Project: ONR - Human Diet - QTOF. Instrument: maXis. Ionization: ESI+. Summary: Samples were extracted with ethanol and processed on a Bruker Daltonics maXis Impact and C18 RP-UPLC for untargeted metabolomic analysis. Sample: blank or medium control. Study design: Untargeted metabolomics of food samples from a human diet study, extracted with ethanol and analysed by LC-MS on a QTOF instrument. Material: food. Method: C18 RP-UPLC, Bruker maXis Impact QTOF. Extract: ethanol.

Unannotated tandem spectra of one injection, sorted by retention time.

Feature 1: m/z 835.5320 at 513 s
strong (>30%): 576.5084 575.5043 573.4872 184.0746
medium (5-30%): 577.5085 574.4887 313.2721 263.2353 239.2388 216.9190

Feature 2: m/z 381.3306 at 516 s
strong (>30%): 381.3307 129.0485
medium (5-30%): 363.3221 347.2857 145.0435 127.0322 111.0384
weak (<5%): 115.9598

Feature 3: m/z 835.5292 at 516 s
strong (>30%): 576.5059 575.5020 573.4854 184.0735
medium (5-30%): 780.5529 577.5103 574.4927 263.2424 239.2340 226.9515

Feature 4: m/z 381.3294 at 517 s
strong (>30%): 381.3286
medium (5-30%): 364.3232 363.3227 145.0423 129.0482 111.0376
weak (<5%): 347.2949 209.0842

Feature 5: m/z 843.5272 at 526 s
strong (>30%): 618.5162 617.5132 184.0733
medium (5-30%): 843.5272 780.5536 659.6047 605.2858 579.2831 380.2810 379.2800

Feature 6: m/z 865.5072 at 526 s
strong (>30%): 865.5080
medium (5-30%): 863.4927 643.5294 609.2628 603.5292 602.5232 601.5157 600.5042 599.5007 184.0752

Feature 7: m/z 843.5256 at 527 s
strong (>30%): 843.5270 618.5225 617.5094 184.0732
medium (5-30%): 660.5938 659.5950 379.2824 353.2631 339.2914 283.0175

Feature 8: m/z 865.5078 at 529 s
strong (>30%): 865.5029
medium (5-30%): 644.5428 643.5284 609.2664 602.5176 601.5167 600.5140 583.2567 207.9963 146.9794

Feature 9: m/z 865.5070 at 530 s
strong (>30%): 865.5095
medium (5-30%): 643.5275 609.2708 603.5341 602.5122 601.5240 583.2571 379.2862 200.9498 184.0756

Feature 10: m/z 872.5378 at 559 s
strong (>30%): 805.5532 804.5510 745.4796 621.4878 146.9825
medium (5-30%): 806.5662 746.4800 622.4896 599.5051 184.0720

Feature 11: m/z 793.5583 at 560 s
strong (>30%): 196.0734 184.0731
medium (5-30%): 783.5778 782.5697 746.4800 745.4792 622.4941 621.4859 197.0794 146.9831

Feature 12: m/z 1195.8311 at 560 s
strong (>30%): 805.5555 804.5511 621.4871
medium (5-30%): 806.5585 746.4843 745.4790 622.4886 184.0747 146.9813
weak (<5%): 747.4868

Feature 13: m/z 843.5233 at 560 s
strong (>30%): 617.5074 184.0744
medium (5-30%): 843.5198 787.5059 786.4973 782.5617 618.5163 601.5224 339.2902 283.0207

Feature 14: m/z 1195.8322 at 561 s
strong (>30%): 805.5525 804.5501
medium (5-30%): 807.5575 806.5576 747.4854 746.4808 745.4774 622.4882 621.4846 146.9817

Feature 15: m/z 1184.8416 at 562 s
strong (>30%): 805.5558 804.5529 782.5733 745.4821 184.0738
medium (5-30%): 806.5535 783.5742 746.4800 621.4949 146.9819

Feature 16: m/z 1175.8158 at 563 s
strong (>30%): 805.5558 804.5513 184.0739
medium (5-30%): 806.5576 782.5686 746.4902 745.4809 622.4960 621.4842 146.9821

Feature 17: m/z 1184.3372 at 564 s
strong (>30%): 805.5533 804.5510 782.5699 184.0737
medium (5-30%): 806.5637 783.5775 746.4805 745.4760 621.4854 146.9814

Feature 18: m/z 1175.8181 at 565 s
strong (>30%): 805.5557 804.5511 184.0735
medium (5-30%): 806.5596 783.5733 782.5668 745.4812 621.4832 599.5032 146.9812

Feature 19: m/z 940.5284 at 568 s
strong (>30%): 805.5486 804.5517
medium (5-30%): 879.4908 806.5638 746.4899 745.4783 621.4930 601.5160 325.0006 146.9818

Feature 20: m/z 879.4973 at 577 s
strong (>30%): 879.4946 578.5237 577.5189 286.9906 283.0183
medium (5-30%): 601.5194 599.5038 579.5281 575.5026 304.0837

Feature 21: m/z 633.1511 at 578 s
strong (>30%): 633.1489
medium (5-30%): 357.0700 355.0718
weak (<5%): 631.4807 356.0677 311.2967 297.0815 285.0109 283.2560 224.0713

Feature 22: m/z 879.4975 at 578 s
strong (>30%): 879.4965 578.5216 577.5192 286.9900 283.0193
medium (5-30%): 601.5209 599.5075 575.5035 287.9925 188.0935

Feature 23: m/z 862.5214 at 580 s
strong (>30%): 601.5181 283.0187
medium (5-30%): 859.5188 805.5557 804.5516 602.5237 599.5027 577.5130 576.5093 284.0211

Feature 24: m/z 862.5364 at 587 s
strong (>30%): 601.5178 283.0192
medium (5-30%): 859.5223 858.5227 804.5503 602.5238 599.5027 576.5111 285.0245 284.0236

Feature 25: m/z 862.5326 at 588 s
strong (>30%): 601.5173 283.0195
medium (5-30%): 859.5197 858.5171 804.5486 602.5232 599.5010 576.5087 285.0240 284.0237

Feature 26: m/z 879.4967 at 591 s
strong (>30%): 879.4963 577.5189 286.9907 283.0196
medium (5-30%): 601.5208 578.5238 305.0013 287.9940
weak (<5%): 602.5242 284.0232

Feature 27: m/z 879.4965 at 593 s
strong (>30%): 879.4976 577.5193 286.9907 283.0199
medium (5-30%): 601.5229 578.5245 305.0021 287.9936
weak (<5%): 599.5036 579.5292

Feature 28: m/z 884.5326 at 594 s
strong (>30%): 283.0191
medium (5-30%): 884.5262 881.5052 880.5000 623.5016 601.5174 578.5256 577.5186 286.9913 284.0248

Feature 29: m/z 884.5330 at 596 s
strong (>30%): 283.0191
medium (5-30%): 884.5336 881.5078 880.5043 623.4979 601.5239 578.5217 577.5178 286.9913 284.0230

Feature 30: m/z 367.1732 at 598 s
strong (>30%): 324.3278 237.1046 184.8915 179.1035 172.1145 123.0393

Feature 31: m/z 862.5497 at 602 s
strong (>30%): 601.5190 283.0195
medium (5-30%): 859.5211 858.5186 602.5217 599.5027 577.5096 576.5072 285.0237 284.0231

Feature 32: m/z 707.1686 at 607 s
strong (>30%): 707.1692
medium (5-30%): 563.5032 184.0737
weak (<5%): 564.5029 361.0290 359.0310 357.0688 356.0681 355.0678 299.0677

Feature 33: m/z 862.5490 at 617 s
strong (>30%): 602.5224 601.5189 283.0190
medium (5-30%): 859.5193 858.5194 603.5278 577.5092 576.5086 285.0241 284.0217

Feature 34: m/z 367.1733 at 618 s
strong (>30%): 309.1624 309.1299 307.1550 237.1089 197.0770 177.0891 121.0642

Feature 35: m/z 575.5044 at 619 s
strong (>30%): 575.5045 573.4967
medium (5-30%): 573.3926 573.3647 239.2357 123.1158
weak (<5%): 573.2914 151.1099 137.1319 95.0861

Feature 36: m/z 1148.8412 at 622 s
strong (>30%): 780.5514 758.5689 184.0737
medium (5-30%): 782.5592 781.5547 759.5718 722.4802 721.4762 597.4828 146.9820

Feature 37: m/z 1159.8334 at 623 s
strong (>30%): 781.5535 780.5502 184.0732
medium (5-30%): 806.5662 759.5728 758.5704 722.4807 721.4774 597.4865 146.9817

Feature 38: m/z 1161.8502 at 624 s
strong (>30%): 781.5567 780.5518 184.0737
medium (5-30%): 806.5641 784.5820 758.5701 722.4802 721.4772 597.4867 146.9816

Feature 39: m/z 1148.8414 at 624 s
strong (>30%): 780.5498 758.5709 184.0735
medium (5-30%): 781.5529 759.5742 722.4836 721.4757 597.4874 185.0762 146.9812

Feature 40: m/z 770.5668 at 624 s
strong (>30%): 196.0732 184.0736
medium (5-30%): 770.5680 758.5686 721.4788 601.5201 597.4869 197.0781 185.0746 146.9819

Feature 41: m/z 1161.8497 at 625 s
strong (>30%): 780.5524 184.0734
medium (5-30%): 807.5710 806.5663 784.5841 781.5519 758.5712 721.4785 597.4854 146.9817

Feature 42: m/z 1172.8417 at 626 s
strong (>30%): 807.5707 806.5681 784.5870 781.5540 780.5518 184.0736
medium (5-30%): 758.5709 747.4912 721.4789 146.9824

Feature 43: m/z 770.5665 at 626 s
strong (>30%): 196.0735 184.0735
medium (5-30%): 770.5690 758.5699 721.4799 601.5176 597.4980 197.0765 185.0775 146.9812

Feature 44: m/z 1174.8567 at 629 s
strong (>30%): 806.5676 780.5511 184.0735
medium (5-30%): 807.5714 784.5878 781.5556 758.5690 747.4940 721.4800 146.9826

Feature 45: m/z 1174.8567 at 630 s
strong (>30%): 806.5694 780.5514 184.0736
medium (5-30%): 807.5709 784.5875 781.5565 758.5696 747.4937 721.4749 146.9813

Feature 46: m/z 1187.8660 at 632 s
strong (>30%): 807.5714 806.5646 784.5812 780.5518 747.4890 623.5002 184.0740
medium (5-30%): 785.5886 781.5570 146.9819

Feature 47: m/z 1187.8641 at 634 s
strong (>30%): 807.5696 806.5660 784.5839 184.0737
medium (5-30%): 785.5900 780.5493 747.4930 623.5018 185.0778 146.9806

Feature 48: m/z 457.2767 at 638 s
strong (>30%): 457.2766
medium (5-30%): 195.1039
weak (<5%): 187.0398

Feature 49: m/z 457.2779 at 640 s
strong (>30%): 457.2781
medium (5-30%): 455.2200 255.1187 188.0414 187.0353

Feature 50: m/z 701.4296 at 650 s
strong (>30%): 701.4310
medium (5-30%): 698.4724 601.5257 137.0594
weak (<5%): 699.5410 699.3753 605.5448 602.5132 237.1053 195.0970

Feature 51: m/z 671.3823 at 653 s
strong (>30%): 671.3842
medium (5-30%): 669.5328 669.4783 669.4221 575.5065 312.2974 311.2937 283.2652
weak (<5%): 193.0842 123.0427

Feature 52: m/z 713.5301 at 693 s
strong (>30%): 646.5469 645.5410
medium (5-30%): 711.6198 711.4370 669.4221 647.5514 577.5203 237.1118 195.0993 95.0837

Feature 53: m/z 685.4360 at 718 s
strong (>30%): 685.4360
weak (<5%): 685.2663

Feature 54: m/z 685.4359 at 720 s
strong (>30%): 685.4359

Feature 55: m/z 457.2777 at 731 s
strong (>30%): 457.2773
medium (5-30%): 209.0786 123.0421
weak (<5%): 455.3396 455.2589 325.1623 313.1620 267.1218 237.1095 137.0580

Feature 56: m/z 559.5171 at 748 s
strong (>30%): 559.5170
medium (5-30%): 197.0806
weak (<5%): 557.4388 557.3649 221.1129 217.1017 195.1005 179.1048 137.0583 123.0370

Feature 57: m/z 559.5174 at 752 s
strong (>30%): 559.5186
medium (5-30%): 557.2448 255.1212 237.1099 223.0967 195.0996 179.1009 123.0430
weak (<5%): 557.4830 557.2950

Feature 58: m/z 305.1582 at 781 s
strong (>30%): 305.1568
medium (5-30%): 303.1420
weak (<5%): 167.9917 91.0547

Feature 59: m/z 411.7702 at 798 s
strong (>30%): 339.2207 337.2064 321.2122 319.1947 163.0176
medium (5-30%): 357.2299 338.2072 184.0745 124.9990 86.0970

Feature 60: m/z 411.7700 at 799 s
strong (>30%): 339.2207 337.2061 321.2104 319.1947
medium (5-30%): 355.2131 340.2229 338.2085 163.0152 162.9477 125.0006

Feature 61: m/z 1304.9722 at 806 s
strong (>30%): 703.9604 701.9601
medium (5-30%): 1304.9751 713.9542 711.9546 702.9677 685.9496 683.9553
weak (<5%): 704.9643 681.9423

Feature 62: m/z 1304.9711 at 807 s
strong (>30%): 703.9588 701.9599
medium (5-30%): 1304.9678 713.9604 711.9545 704.9589 702.9688 685.9516 683.9494 622.0257

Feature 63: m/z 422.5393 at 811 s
strong (>30%): 319.8170 149.0120 131.0017 112.9922
medium (5-30%): 331.2140

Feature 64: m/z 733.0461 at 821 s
strong (>30%): 644.0065 622.0292
medium (5-30%): 645.0210 623.0422 602.0300 377.0188 167.0255 149.0118 131.0015 115.0368

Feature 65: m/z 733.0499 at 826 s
strong (>30%): 644.0104 622.0272 131.0011
medium (5-30%): 645.0107 623.0360 602.0174 377.0184 149.0125 115.0376 112.9895

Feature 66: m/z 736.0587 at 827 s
strong (>30%): 644.0084 622.0289
medium (5-30%): 645.0208 623.0328 602.0128 377.0172 149.0161 131.0020 115.0351
weak (<5%): 540.0021

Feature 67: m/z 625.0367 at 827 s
strong (>30%): 622.0285
medium (5-30%): 623.0314 540.0058
weak (<5%): 558.0170 541.0078 477.9900 475.9940 455.9871 413.9782 393.9706

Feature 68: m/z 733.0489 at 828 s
strong (>30%): 644.0131 622.0291
medium (5-30%): 645.0106 623.0323 602.0316 377.0141 149.0116 131.0011 115.0363
weak (<5%): 223.0474

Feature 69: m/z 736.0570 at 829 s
strong (>30%): 644.0107 622.0297 377.0183 131.0012
medium (5-30%): 645.0191 623.0364 602.0198 149.0103 115.0359 112.9936

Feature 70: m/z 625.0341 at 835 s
strong (>30%): 622.0287
medium (5-30%): 623.0316 540.0061
weak (<5%): 558.0172 541.0081 477.9899 475.9940 455.9869 413.9767 393.9708

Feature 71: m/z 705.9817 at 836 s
strong (>30%): 705.9825 644.0093
medium (5-30%): 685.9693 645.0070 602.0255
weak (<5%): 582.0159

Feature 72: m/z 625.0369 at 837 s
strong (>30%): 622.0286
medium (5-30%): 623.0316 540.0063
weak (<5%): 558.0164 477.9901 475.9938 455.9873 415.9735 413.9784 393.9709

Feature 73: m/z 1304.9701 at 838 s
strong (>30%): 703.9601 701.9613
medium (5-30%): 1304.9644 713.9510 711.9525 702.9747 685.9470 683.9496 644.0061
weak (<5%): 681.9593

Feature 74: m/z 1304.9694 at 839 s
strong (>30%): 703.9610 701.9596
medium (5-30%): 1304.9719 713.9556 711.9514 704.9578 702.9658 685.9420 683.9546
weak (<5%): 132.9873
